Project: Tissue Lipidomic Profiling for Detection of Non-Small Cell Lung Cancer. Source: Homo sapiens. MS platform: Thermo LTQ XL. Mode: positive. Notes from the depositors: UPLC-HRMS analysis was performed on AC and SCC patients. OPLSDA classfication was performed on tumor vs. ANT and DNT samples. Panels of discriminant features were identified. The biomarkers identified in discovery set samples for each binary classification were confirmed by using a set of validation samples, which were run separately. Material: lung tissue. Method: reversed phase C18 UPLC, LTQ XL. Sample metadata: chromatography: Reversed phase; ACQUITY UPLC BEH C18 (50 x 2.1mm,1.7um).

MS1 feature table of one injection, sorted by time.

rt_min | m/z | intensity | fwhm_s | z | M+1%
6.74 | 884.613 | 9.8e4 | 13 | 1 | 61
6.74 | 832.642 | 2.1e4 | 9 | - | -
6.78 | 429.404 | 1.6e5 | 13 | - | -
6.78 | 1024.675 | 1.3e5 | 11 | 1 | 62
6.78 | 811.528 | 6.8e4 | 11 | - | -
6.78 | 818.603 | 4.4e4 | 9 | 1 | 56
6.78 | 492.476 | 4.3e4 | 9 | - | -
6.78 | 816.552 | 3.5e4 | 9 | 1 | 70
6.78 | 1041.703 | 2.2e4 | 11 | - | -
6.81 | 904.589 | 1.7e5 | 16 | 1 | 38
6.81 | 816.587 | 3.7e4 | 13 | 1 | 65
6.81 | 752.522 | 2.3e4 | 29 | - | -
6.85 | 1479.061 | 2.7e4 | 11 | - | -
6.85 | 1460.129 | 2.4e4 | 11 | - | -
6.89 | 706.484 | 1.6e5 | 16 | 1 | 43
6.89 | 728.517 | 1.6e5 | 11 | 1 | 29
6.89 | 725.554 | 1.0e5 | 16 | 1 | 39
6.89 | 767.576 | 1.0e5 | 13 | 1 | 34
6.89 | 703.489 | 7.8e4 | 11 | 1 | 71
6.89 | 1462.081 | 7.5e4 | 9 | 1 | 115
6.89 | 706.448 | 6.7e4 | 11 | 1 | 49
6.89 | 1476.097 | 4.9e4 | 11 | - | -
6.89 | 1450.081 | 3.3e4 | 11 | 1 | 118
6.89 | 1425.068 | 2.8e4 | 9 | - | -
6.89 | 1498.111 | 2.6e4 | 11 | 1 | 110
6.89 | 1458.104 | 2.1e4 | 11 | - | -
6.89 | 796.584 | 2.0e4 | 13 | - | -
6.92 | 156.682 | 2.1e5 | 9 | - | -
6.92 | 156.899 | 2.0e5 | 9 | - | -
6.92 | 157.011 | 1.5e5 | 9 | - | -
6.92 | 729.568 | 9.8e4 | 16 | 1 | 58
6.92 | 703.505 | 9.3e4 | 18 | 1 | 66
6.92 | 176.637 | 7.9e4 | 16 | - | -
6.92 | 703.454 | 6.0e4 | 13 | 3 | 71
6.92 | 199.096 | 5.7e4 | 13 | - | -
6.92 | 890.572 | 5.6e4 | 16 | 1 | 62
6.92 | 704.507 | 4.9e4 | 16 | - | -
6.92 | 176.266 | 4.7e4 | 11 | - | -
6.92 | 703.368 | 4.0e4 | 11 | 3 | 170
6.92 | 176.887 | 3.3e4 | 13 | - | -
6.92 | 706.310 | 3.2e4 | 11 | 3 | 177
6.92 | 703.316 | 3.1e4 | 9 | 2 | 77
6.92 | 685.565 | 3.0e4 | 13 | - | -
6.92 | 703.791 | 2.7e4 | 11 | - | -
6.92 | 703.273 | 2.5e4 | 9 | - | -
6.92 | 703.968 | 2.0e4 | 11 | - | -
6.96 | 175.896 | 9.5e4 | 15 | - | -
6.96 | 706.443 | 9.3e4 | 11 | 1 | 35
6.96 | 706.456 | 7.5e4 | 13 | - | -
6.96 | 1478.115 | 6.4e4 | 13 | 1 | 83
6.96 | 707.589 | 4.9e4 | 20 | - | -
6.96 | 706.662 | 4.7e4 | 11 | - | -
6.96 | 176.147 | 4.2e4 | 15 | - | -
6.96 | 703.853 | 3.5e4 | 11 | - | -
6.96 | 703.800 | 3.4e4 | 9 | - | -
6.96 | 176.021 | 2.9e4 | 11 | - | -
6.96 | 1472.109 | 2.8e4 | 9 | - | -
6.96 | 703.891 | 2.1e4 | 9 | - | -
7.00 | 703.523 | 2.1e5 | 13 | 1 | 45
7.00 | 703.627 | 1.9e5 | 13 | 1 | 41
7.00 | 703.638 | 1.9e5 | 20 | 1 | 39
7.00 | 704.551 | 1.7e5 | 18 | 1 | 18
7.00 | 704.614 | 1.7e5 | 15 | 1 | 25
7.00 | 706.492 | 1.3e5 | 18 | 1 | 41
7.00 | 703.511 | 1.2e5 | 11 | 1 | 50
7.00 | 706.471 | 8.3e4 | 16 | 1 | 38
7.00 | 706.642 | 3.7e4 | 11 | - | -
7.00 | 1229.785 | 2.2e4 | 22 | - | -
7.00 | 703.956 | 1.9e4 | 9 | - | -
7.04 | 1441.091 | 1.0e5 | 9 | - | -
7.04 | 703.467 | 6.1e4 | 15 | - | -
7.04 | 1481.076 | 5.4e4 | 22 | 1 | 40
7.04 | 1452.093 | 5.4e4 | 15 | - | -
7.04 | 1470.050 | 4.9e4 | 15 | 1 | 47
7.04 | 1455.057 | 3.1e4 | 24 | - | -
7.04 | 813.544 | 1.9e4 | 9 | - | -
7.07 | 1496.068 | 6.8e4 | 18 | 1 | 90
7.07 | 768.590 | 6.3e4 | 11 | - | -
7.07 | 1468.090 | 6.2e4 | 15 | - | -
7.07 | 767.561 | 4.6e4 | 11 | - | -
7.07 | 185.377 | 3.2e4 | 9 | - | -
7.07 | 618.690 | 3.1e4 | 18 | - | -
7.07 | 241.677 | 2.3e4 | 18 | - | -
7.11 | 706.582 | 2.0e5 | 31 | - | -
7.11 | 862.622 | 1.8e5 | 15 | 1 | 62
7.11 | 783.518 | 1.5e5 | 15 | 1 | 30
7.11 | 782.661 | 1.5e5 | 18 | 1 | 51
7.11 | 783.498 | 1.4e5 | 15 | - | -
7.11 | 782.436 | 1.1e5 | 15 | 3 | 79
7.11 | 782.415 | 7.7e4 | 18 | 3 | 72
7.11 | 783.661 | 7.2e4 | 18 | - | -
7.11 | 199.090 | 5.8e4 | 24 | - | -
7.11 | 818.603 | 5.3e4 | 20 | - | -
7.11 | 782.328 | 5.0e4 | 13 | - | -
7.11 | 782.277 | 4.9e4 | 9 | - | -
7.11 | 189.324 | 1.9e4 | 73 | - | -
7.15 | 195.645 | 1.5e5 | 20 | 2 | 12
7.15 | 197.161 | 1.1e5 | 9 | - | -
7.15 | 782.361 | 7.6e4 | 15 | 3 | 153
7.15 | 195.770 | 6.0e4 | 11 | - | -
7.15 | 783.723 | 5.9e4 | 11 | - | -
7.15 | 783.683 | 5.3e4 | 15 | - | -
7.15 | 782.257 | 4.9e4 | 9 | 2 | 151
7.15 | 721.586 | 4.5e4 | 18 | - | -
7.15 | 782.162 | 4.3e4 | 11 | - | -
7.15 | 782.859 | 4.1e4 | 13 | - | -
7.15 | 781.574 | 4.0e4 | 9 | - | -
7.15 | 782.848 | 3.9e4 | 13 | - | -
7.15 | 783.740 | 3.0e4 | 13 | - | -
7.15 | 788.967 | 2.8e4 | 11 | - | -
7.18 | 782.484 | 1.6e5 | 20 | - | -
7.18 | 782.670 | 1.5e5 | 15 | 1 | 51
7.18 | 782.456 | 1.5e5 | 13 | 1 | 44
7.18 | 783.630 | 1.4e5 | 20 | 1 | 37
7.18 | 782.443 | 1.2e5 | 13 | 1 | 41
7.18 | 782.426 | 1.2e5 | 15 | 1 | 39
7.18 | 782.710 | 9.4e4 | 13 | 1 | 59
7.18 | 273.487 | 9.2e4 | 13 | - | -
7.18 | 199.094 | 9.1e4 | 18 | - | -
7.18 | 782.408 | 8.6e4 | 9 | 3 | 89
7.18 | 804.549 | 8.5e4 | 22 | 1 | 70
7.18 | 195.895 | 6.6e4 | 20 | - | -
7.18 | 782.302 | 4.8e4 | 15 | 2 | 87
7.18 | 782.793 | 4.4e4 | 11 | 3 | 75
7.18 | 783.763 | 4.3e4 | 11 | - | -
7.18 | 783.844 | 3.5e4 | 9 | - | -
7.18 | 782.942 | 3.4e4 | 11 | 2 | 148
7.18 | 782.872 | 3.1e4 | 13 | - | -
7.18 | 776.254 | 3.0e4 | 9 | - | -
7.18 | 189.328 | 2.3e4 | 62 | - | -
7.18 | 189.359 | 2.2e4 | 44 | - | -
7.22 | 782.494 | 2.1e5 | 20 | - | -
7.22 | 722.512 | 2.1e5 | 13 | 1 | 33
7.22 | 782.652 | 1.6e5 | 20 | - | -
7.22 | 808.645 | 8.4e4 | 13 | - | -
7.22 | 796.368 | 5.6e4 | 35 | - | -
7.22 | 783.698 | 5.3e4 | 11 | - | -
7.22 | 782.351 | 5.2e4 | 11 | 3 | 211
7.22 | 782.781 | 4.4e4 | 18 | 3 | 75
7.22 | 819.606 | 3.4e4 | 22 | - | -
7.22 | 198.857 | 3.3e4 | 9 | - | -
7.22 | 189.338 | 2.4e4 | 24 | - | -
7.22 | 189.351 | 2.2e4 | 35 | - | -
7.22 | 189.332 | 2.2e4 | 62 | - | -
7.22 | 782.049 | 2.1e4 | 15 | - | -
7.26 | 732.614 | 2.0e5 | 24 | 1 | 43
7.26 | 732.504 | 1.6e5 | 29 | 1 | 43
7.26 | 283.734 | 1.2e5 | 55 | - | -
7.26 | 202.149 | 7.4e4 | 13 | - | -
7.26 | 866.573 | 6.2e4 | 13 | - | -
7.26 | 830.564 | 4.8e4 | 13 | - | -
7.26 | 199.099 | 4.5e4 | 20 | - | -
7.26 | 782.269 | 4.4e4 | 15 | - | -
7.26 | 189.238 | 4.0e4 | 18 | - | -
7.26 | 202.399 | 3.4e4 | 11 | - | -
7.26 | 732.795 | 3.3e4 | 11 | - | -
7.26 | 816.572 | 3.0e4 | 20 | - | -
7.26 | 732.809 | 3.0e4 | 13 | - | -
7.26 | 197.078 | 2.3e4 | 11 | - | -
7.26 | 189.341 | 2.2e4 | 64 | - | -
7.29 | 733.527 | 2.2e5 | 13 | - | -
7.29 | 808.628 | 1.5e5 | 13 | - | -
7.29 | 168.238 | 1.3e5 | 18 | - | -
7.29 | 183.141 | 1.0e5 | 18 | - | -
7.29 | 754.536 | 8.4e4 | 22 | 1 | 57
7.29 | 782.459 | 5.8e4 | 9 | - | -
7.29 | 1454.058 | 3.7e4 | 24 | - | -
7.29 | 754.574 | 3.6e4 | 9 | - | -
7.29 | 732.779 | 3.3e4 | 9 | - | -
7.29 | 199.085 | 3.1e4 | 27 | - | -
7.29 | 189.357 | 2.8e4 | 42 | - | -
7.29 | 189.369 | 2.6e4 | 26 | - | -
7.29 | 282.121 | 2.2e4 | 26 | - | -
7.33 | 732.635 | 9.8e4 | 15 | - | -
7.33 | 732.650 | 9.3e4 | 13 | - | -
7.33 | 732.469 | 8.6e4 | 13 | 1 | 48
7.33 | 732.443 | 8.4e4 | 24 | - | -
7.33 | 732.454 | 7.8e4 | 11 | 1 | 53
7.33 | 732.675 | 7.7e4 | 20 | - | -
7.33 | 732.664 | 7.3e4 | 18 | 1 | 32
7.33 | 732.426 | 4.8e4 | 22 | - | -
7.33 | 183.391 | 4.3e4 | 22 | - | -
7.33 | 732.715 | 4.1e4 | 9 | - | -
7.37 | 732.603 | 1.5e5 | 22 | 1 | 51
7.37 | 733.600 | 6.9e4 | 31 | - | -
7.37 | 732.737 | 4.3e4 | 11 | - | -
7.37 | 171.240 | 4.2e4 | 15 | - | -
7.37 | 171.128 | 4.1e4 | 20 | - | -
7.37 | 787.528 | 3.8e4 | 13 | - | -
7.40 | 1461.135 | 1.2e5 | 13 | 1 | 122
7.40 | 816.587 | 1.1e5 | 9 | 1 | 26
7.40 | 165.682 | 5.2e4 | 9 | - | -
7.40 | 189.351 | 2.3e4 | 40 | - | -
7.44 | 759.635 | 2.0e5 | 18 | 1 | 26
7.44 | 758.383 | 1.2e5 | 9 | 3 | 143
7.44 | 758.763 | 1.0e5 | 18 | - | -
7.44 | 165.571 | 5.4e4 | 9 | - | -
7.44 | 758.355 | 5.2e4 | 15 | 2 | 119
7.44 | 758.936 | 5.0e4 | 22 | 3 | 72
7.44 | 758.966 | 4.8e4 | 13 | - | -
